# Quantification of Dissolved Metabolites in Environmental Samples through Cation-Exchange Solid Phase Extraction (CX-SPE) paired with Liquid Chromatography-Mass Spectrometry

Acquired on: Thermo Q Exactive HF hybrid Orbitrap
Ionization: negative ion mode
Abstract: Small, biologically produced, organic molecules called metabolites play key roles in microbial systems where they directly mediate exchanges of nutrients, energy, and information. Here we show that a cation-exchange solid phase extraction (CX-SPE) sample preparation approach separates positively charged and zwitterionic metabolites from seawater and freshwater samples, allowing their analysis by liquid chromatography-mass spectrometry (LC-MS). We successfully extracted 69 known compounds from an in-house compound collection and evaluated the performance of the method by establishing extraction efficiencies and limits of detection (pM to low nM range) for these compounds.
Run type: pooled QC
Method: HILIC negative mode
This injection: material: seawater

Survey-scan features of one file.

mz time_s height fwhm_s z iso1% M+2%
141.001 184 9.3e4 33 - - -
84.044 184 7.9e4 16 - - -
241.084 184 7.1e4 10 - - -
189.089 184 5.5e4 50 - - -
140.046 184 5.4e4 8 - - -
166.093 184 3.6e4 61 - - -
103.029 184 3.5e4 22 - - -
395.091 184 3.4e4 24 - - -
61.017 185 1.6e5 17 - - -
109.051 185 1.1e5 6 - - -
160.062 185 9.8e4 5 - - -
164.082 185 9.0e4 6 - - -
79.029 185 8.1e4 4 - - -
135.030 185 6.4e4 5 - - -
76.003 185 5.6e4 8 - - -
223.073 185 3.8e4 8 - - -
132.029 185 3.7e4 5 - - -
150.001 185 3.4e4 31 - - -
119.043 186 3.6e4 8 - - -
173.035 187 4.5e4 16 - - -
183.004 187 4.2e4 14 - - -
269.249 187 3.9e4 9 - - -
277.060 187 3.9e4 7 - - -
262.913 187 3.8e4 6 - - -
128.054 187 4.3e4 15 - - -
61.036 188 6.2e4 57 - - -
156.894 188 3.7e4 60 - - -
228.205 189 5.1e4 53 - - -
215.069 189 3.8e4 8 - - -
177.078 190 2.4e5 8 - - -
123.067 190 1.9e5 33 - - -
134.071 190 1.6e5 6 - - -
142.040 190 1.1e5 6 - - -
93.045 190 9.8e4 31 - - -
169.052 190 9.4e4 52 - - -
84.019 190 8.0e4 8 - - -
200.057 190 6.4e4 24 - - -
191.057 190 6.0e4 67 - - -
215.002 190 5.8e4 11 - - -
172.142 190 4.4e4 25 - - -
159.030 190 3.9e4 13 - - -
145.086 190 3.6e4 20 - - -
217.072 190 3.4e4 7 - - -
164.986 191 1.1e5 13 - - -
61.002 191 1.0e5 8 - - -
205.050 191 3.6e4 11 - - -
127.039 192 7.2e4 16 - - -
88.003 192 6.6e4 13 - - -
160.070 192 5.2e4 7 - - -
229.018 192 4.7e4 15 - - -
95.984 192 4.3e4 17 - - -
181.051 192 3.5e4 6 - - -
135.019 192 3.4e4 20 - - -
196.025 193 2.1e5 9 - - -
162.078 193 1.9e5 8 - - -
152.035 193 1.8e5 9 - - -
149.046 193 1.7e5 9 - - -
108.019 193 1.5e5 8 - - -
213.023 193 7.3e4 17 - - -
227.167 193 5.5e4 24 - - -
172.070 193 5.3e4 8 - - -
223.074 193 5.2e4 30 - - -
474.287 193 3.4e4 8 - - -
118.926 193 3.3e4 17 - - -
240.089 194 4.0e4 35 - - -
115.014 194 3.5e4 6 - - -
152.082 194 3.4e4 6 - - -
61.027 197 5.2e4 23 - - -
261.114 197 4.8e4 33 - - -
221.082 197 3.6e4 33 - - -
144.066 198 7.7e4 15 - - -
128.009 198 5.0e4 10 - - -
241.997 198 4.6e4 19 - - -
159.893 199 4.3e4 25 - - -
386.183 199 4.1e4 96 - - -
275.093 199 3.9e4 26 - - -
136.040 199 3.9e4 19 - - -
241.072 199 3.4e4 17 - - -
167.053 200 1.4e5 26 - - -
137.046 200 7.6e4 23 - - -
61.028 200 5.1e4 8 - - -
254.104 200 3.4e4 41 - - -
129.055 202 9.6e4 24 - - -
151.039 202 3.5e4 34 - - -
205.050 202 3.3e4 36 - - -
226.181 203 4.0e4 17 - - -
164.065 203 3.5e4 17 - - -
195.067 203 3.4e4 8 - - -
78.973 203 3.7e4 37 - - -
133.040 204 1.3e5 14 - - -
115.029 204 8.0e4 16 - - -
134.059 204 7.2e4 21 - - -
148.070 204 5.3e4 12 - - -
117.020 204 5.1e4 10 - - -
170.046 204 4.7e4 26 - - -
158.035 204 4.1e4 10 - - -
149.054 204 3.6e4 17 - - -
181.052 204 3.3e4 6 - - -
66.009 205 2.0e5 9 - - -
210.079 205 1.1e5 8 - - -
122.071 205 6.9e4 41 - - -
227.161 205 4.2e4 11 - - -
152.082 205 4.0e4 7 - - -
474.286 205 3.7e4 8 - - -
146.035 206 1.0e5 8 - - -
218.068 206 3.7e4 18 - - -
192.089 206 3.7e4 12 - - -
89.013 207 1.9e5 13 - - -
141.001 207 9.6e4 25 - - -
121.059 207 5.4e4 19 - - -
225.077 207 5.2e4 46 - - -
229.037 207 4.9e4 16 - - -
242.105 207 4.6e4 19 - - -
182.047 207 4.5e4 39 - - -
170.072 207 4.3e4 24 - - -
632.257 207 4.1e4 52 - - -
140.968 208 1.5e5 11 - - -
119.061 208 1.5e5 13 - - -
147.030 208 7.0e4 18 - - -
166.014 208 4.7e4 116 - - -
214.109 208 3.4e4 21 - - -
168.030 209 1.4e5 9 - - -
241.997 209 4.0e4 17 - - -
134.072 210 1.9e5 23 - - -
137.035 210 1.8e5 42 - - -
138.030 210 6.9e4 21 - - -
419.187 210 4.0e4 55 - - -
127.896 211 4.3e4 8 - - -
187.081 211 4.0e4 21 - - -
228.070 211 3.6e4 10 - - -
108.032 211 3.5e4 8 - - -
76.987 212 8.8e4 8 - - -
218.105 212 6.1e4 13 - - -
265.158 213 4.5e4 100 - - -
183.992 213 3.9e4 9 - - -
144.056 214 2.6e5 14 - - -
202.073 214 1.6e5 14 - - -
200.094 214 1.6e5 15 - - -
108.019 214 1.6e5 9 - - -
174.078 214 1.6e5 17 - - -
156.056 214 1.2e5 28 - - -
188.057 214 1.1e5 15 - - -
179.057 214 1.0e5 4 - - -
189.089 214 7.1e4 10 - - -
176.057 214 6.7e4 23 - - -
215.105 214 6.3e4 13 - - -
178.073 214 5.7e4 21 - - -
123.019 214 5.6e4 22 - - -
205.073 214 5.3e4 29 - - -
257.116 214 5.3e4 31 - - -
197.083 214 5.2e4 38 - - -
122.054 214 5.1e4 14 - - -
164.057 214 4.2e4 10 - - -
134.054 214 4.1e4 12 - - -
179.093 214 3.7e4 10 - - -
132.020 214 3.7e4 18 - - -
149.071 214 3.4e4 17 - - -
128.941 215 6.5e4 9 - - -
108.045 215 4.1e4 32 - - -
164.065 215 3.7e4 9 - - -
181.991 216 5.2e4 9 - - -
87.019 216 5.0e4 14 - - -
272.884 216 4.0e4 29 - - -
162.959 217 5.4e4 98 - - -
61.027 217 5.4e4 7 - - -
125.071 217 5.4e4 8 - - -
269.104 217 5.2e4 11 - - -
142.014 217 4.9e4 11 - - -
199.007 217 5.2e4 31 - - -
93.017 218 3.4e4 65 - - -
61.027 219 6.3e4 15 - - -
116.959 219 3.9e4 122 - - -
97.065 219 3.4e4 17 - - -
169.069 220 1.9e5 17 - - -
212.133 220 4.6e4 13 - - -
183.004 220 4.1e4 27 - - -
167.053 221 1.3e5 8 - - -
145.040 221 6.1e4 15 - - -
195.906 222 6.3e4 77 - - -
61.001 223 1.7e5 4 - - -
127.076 223 7.5e4 7 - - -
141.074 223 5.6e4 13 - - -
208.042 223 3.3e4 16 - - -
242.013 224 8.0e4 12 - - -
155.071 224 6.7e4 7 - - -
474.287 224 4.4e4 18 - - -
154.014 224 3.9e4 14 - - -
173.035 224 3.8e4 25 - - -
225.982 225 2.4e5 7 - - -
162.030 225 3.8e4 13 - - -
189.981 226 4.1e4 6 - - -
122.024 227 1.6e5 47 - - -
215.002 227 1.5e5 11 - - -
61.004 227 4.0e4 6 - - -
173.083 228 2.6e5 7 - - -
149.046 228 2.6e5 6 - - -
123.067 228 2.4e5 7 - - -
134.071 228 2.3e5 7 - - -
160.051 228 1.9e5 4 - - -
216.089 228 1.7e5 5 - - -
